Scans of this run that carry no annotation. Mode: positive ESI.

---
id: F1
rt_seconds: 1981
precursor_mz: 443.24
mz_array: [427.1692, 415.2481, 414.1170, 413.1567, 400.1232, 399.1507]
intensity_array: [2, 6, 6, 14, 34, 100]

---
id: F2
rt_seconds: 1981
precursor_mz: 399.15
mz_array: [383.0555, 371.1375, 369.3748, 356.1411, 355.1165, 339.2896]
intensity_array: [4, 11, 3, 22, 100, 3]

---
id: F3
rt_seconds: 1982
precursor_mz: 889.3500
mz_array: [869.5527, 757.4180, 679.3042, 529.1410, 441.3470, 397.1627, 353.2112, 343.3254, 299.2386, 265.0235]
intensity_array: [100, 29, 85, 33, 47, 44, 74, 57, 42, 41]

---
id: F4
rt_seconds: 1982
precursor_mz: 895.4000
mz_array: [877.3546, 876.3109, 833.4025, 832.4589, 831.4903, 696.5131, 695.4376, 505.1614, 385.3578]
intensity_array: [9, 35, 4, 11, 11, 31, 100, 3, 3]

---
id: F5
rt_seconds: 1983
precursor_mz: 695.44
mz_array: [385.3619, 384.7078, 253.0116, 239.1359, 229.1397, 223.0043, 213.1624, 211.1889, 209.0493, 197.0371]
intensity_array: [100, 23, 14, 21, 14, 14, 27, 18, 14, 19]

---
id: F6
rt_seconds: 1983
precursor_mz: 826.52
mz_array: [795.5230, 794.5187, 626.4539, 625.4759, 624.6758, 623.4618, 546.3794, 528.3747, 516.3303, 498.3257]
intensity_array: [49, 100, 9, 26, 4, 3, 3, 6, 2, 2]

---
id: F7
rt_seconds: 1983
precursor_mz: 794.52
mz_array: [618.5057, 547.3360, 546.3104, 529.3423, 528.3466, 485.3401, 484.2595, 467.3845, 466.2960, 248.9812]
intensity_array: [6, 25, 81, 21, 94, 14, 100, 8, 56, 6]

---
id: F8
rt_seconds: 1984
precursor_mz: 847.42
mz_array: [785.5628, 784.3924, 783.4280, 648.4807, 647.4233, 646.4174, 645.3876, 361.2693, 359.2624, 269.1781]
intensity_array: [8, 8, 4, 10, 100, 16, 27, 26, 4, 6]

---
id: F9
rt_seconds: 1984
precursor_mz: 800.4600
mz_array: [769.4730, 768.4330, 601.4727, 600.4768, 599.4599, 520.4385, 516.2841, 502.3386, 314.2414, 313.2002]
intensity_array: [49, 100, 5, 19, 48, 4, 3, 6, 3, 17]

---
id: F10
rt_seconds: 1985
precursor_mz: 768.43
mz_array: [632.5910, 521.3190, 520.3427, 503.4263, 502.3194, 485.3856, 484.2897, 467.2903, 466.2809, 249.1719]
intensity_array: [3, 18, 70, 23, 87, 19, 100, 11, 46, 7]

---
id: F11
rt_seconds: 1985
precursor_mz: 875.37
mz_array: [831.4791, 787.2776, 679.3261, 441.1882, 397.0844, 372.7988, 329.1410, 309.1332, 285.1780, 265.0683]
intensity_array: [47, 39, 100, 93, 49, 36, 50, 59, 52, 37]

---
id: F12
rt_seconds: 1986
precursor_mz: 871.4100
mz_array: [809.4942, 808.4257, 807.4257, 672.4158, 671.4423, 670.7441, 669.4197, 386.2480, 385.2502, 269.2005]
intensity_array: [7, 16, 22, 16, 100, 16, 20, 4, 25, 2]

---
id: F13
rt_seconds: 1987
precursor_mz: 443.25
mz_array: [427.1101, 415.1422, 414.2573, 413.2137, 400.1519, 399.1390]
intensity_array: [2, 6, 5, 13, 31, 100]

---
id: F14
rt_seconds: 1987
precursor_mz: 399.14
mz_array: [383.4590, 371.1920, 370.0983, 369.0765, 356.1521, 355.0786, 340.1527, 328.0814, 264.1731, 263.0939]
intensity_array: [4, 24, 5, 10, 42, 100, 3, 5, 6, 12]

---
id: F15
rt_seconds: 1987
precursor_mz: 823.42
mz_array: [761.4859, 760.5026, 759.3862, 719.4332, 624.4918, 623.4487, 622.4306, 621.4768, 337.2456, 335.2678]
intensity_array: [4, 6, 2, 3, 5, 100, 16, 22, 9, 4]

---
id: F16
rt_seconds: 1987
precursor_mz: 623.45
mz_array: [367.1882, 339.3604, 337.2319, 336.2642, 335.2931, 313.2480, 269.1867, 211.1905, 201.1791, 185.1608]
intensity_array: [6, 9, 100, 12, 12, 35, 8, 7, 10, 7]

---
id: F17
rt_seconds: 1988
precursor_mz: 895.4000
mz_array: [877.3288, 876.3195, 833.4969, 832.3835, 831.4291, 696.4570, 695.4467, 505.2067, 385.2833]
intensity_array: [12, 51, 4, 12, 12, 26, 100, 3, 3]

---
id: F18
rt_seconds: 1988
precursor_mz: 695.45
mz_array: [557.6545, 385.3289, 251.2640, 227.2036, 225.2338, 223.1423, 216.2180, 211.2458, 209.0738, 197.0480]
intensity_array: [29, 100, 48, 27, 45, 54, 28, 50, 41, 31]

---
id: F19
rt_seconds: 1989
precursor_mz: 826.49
mz_array: [795.4742, 794.4847, 626.4481, 625.5069, 624.5767, 623.4108, 546.3416, 528.3070, 498.4144, 367.3657]
intensity_array: [53, 100, 12, 40, 10, 6, 3, 6, 3, 3]

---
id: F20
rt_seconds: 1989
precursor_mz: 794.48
mz_array: [547.3518, 546.3840, 529.3985, 528.3588, 525.2104, 485.2476, 484.2744, 467.3314, 466.3093, 249.1377]
intensity_array: [28, 100, 25, 87, 4, 19, 96, 15, 58, 6]

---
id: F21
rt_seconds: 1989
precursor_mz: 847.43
mz_array: [785.5570, 784.4632, 783.4332, 648.4465, 647.4633, 646.5743, 645.4204, 361.1415, 359.2233, 269.2498]
intensity_array: [8, 8, 7, 8, 100, 26, 39, 24, 5, 4]

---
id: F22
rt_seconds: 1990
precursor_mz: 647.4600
mz_array: [362.2839, 361.2643, 359.3049, 337.1439, 269.1325, 215.1274, 213.1321, 203.1510, 201.0256, 185.0665]
intensity_array: [10, 100, 17, 6, 24, 5, 6, 20, 7, 6]

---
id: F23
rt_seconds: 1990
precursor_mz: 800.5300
mz_array: [769.4872, 768.4492, 601.4963, 600.4722, 599.4428, 520.3378, 516.2445, 502.3411, 498.2596, 313.1638]
intensity_array: [48, 100, 8, 15, 45, 4, 3, 6, 3, 13]

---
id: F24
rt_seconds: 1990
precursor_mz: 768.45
mz_array: [538.3974, 521.3264, 520.3459, 503.4185, 502.3190, 485.3296, 484.2812, 467.3561, 466.2703, 249.1503]
intensity_array: [5, 17, 74, 21, 78, 22, 100, 12, 40, 7]

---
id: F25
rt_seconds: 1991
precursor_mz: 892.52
mz_array: [876.4767, 875.3270, 829.3706, 679.3245, 441.1741, 397.0734, 353.1050, 329.0192, 309.0558, 285.1738]
intensity_array: [25, 100, 5, 8, 7, 5, 5, 10, 7, 7]

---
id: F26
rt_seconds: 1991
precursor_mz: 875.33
mz_array: [831.6260, 830.9517, 787.3020, 679.3553, 523.3892, 441.1075, 353.2050, 329.0830, 309.0978, 285.2361]
intensity_array: [37, 51, 62, 57, 34, 33, 32, 100, 53, 39]

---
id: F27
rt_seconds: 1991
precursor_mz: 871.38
mz_array: [809.3937, 808.4255, 807.4350, 672.5115, 671.4526, 670.5667, 669.4030, 505.2980, 386.3142, 385.2469]
intensity_array: [5, 13, 17, 20, 100, 15, 28, 3, 3, 27]

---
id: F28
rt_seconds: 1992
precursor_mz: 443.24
mz_array: [415.2007, 414.1851, 413.1743, 400.1275, 399.1404]
intensity_array: [5, 6, 15, 32, 100]

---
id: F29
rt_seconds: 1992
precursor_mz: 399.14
mz_array: [384.0879, 383.1447, 372.2780, 371.2181, 370.2672, 369.0238, 356.2000, 355.0586, 339.0900, 262.9847]
intensity_array: [4, 4, 3, 16, 5, 10, 24, 100, 4, 3]

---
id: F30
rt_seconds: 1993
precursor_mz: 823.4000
mz_array: [761.5197, 760.4503, 759.3632, 719.4406, 624.6114, 623.4911, 622.6044, 621.4219, 337.3085, 335.2212]
intensity_array: [4, 6, 3, 3, 3, 100, 21, 28, 7, 4]

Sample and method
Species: Ostreococcus marinus
Instrument: LTQ XL
Preparation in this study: Total lipid extracts of phytoplankton cultures analysed by LC-MS on an LTQ XL in positive ion mode.
Study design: Total lipid extracts of five marine eukaryotic phytoplankton cultures were profiled by intact polar lipid mass spectrometry in positive mode. The design compares lipid profiles across different phytoplankton species, with one Pelagomonas culture grown without iron.
Extract: total lipid extract
Method: LTQ XL, positive mode
Study: Eukaryotic marine phytoplankton cultures total lipid extracts positive mode
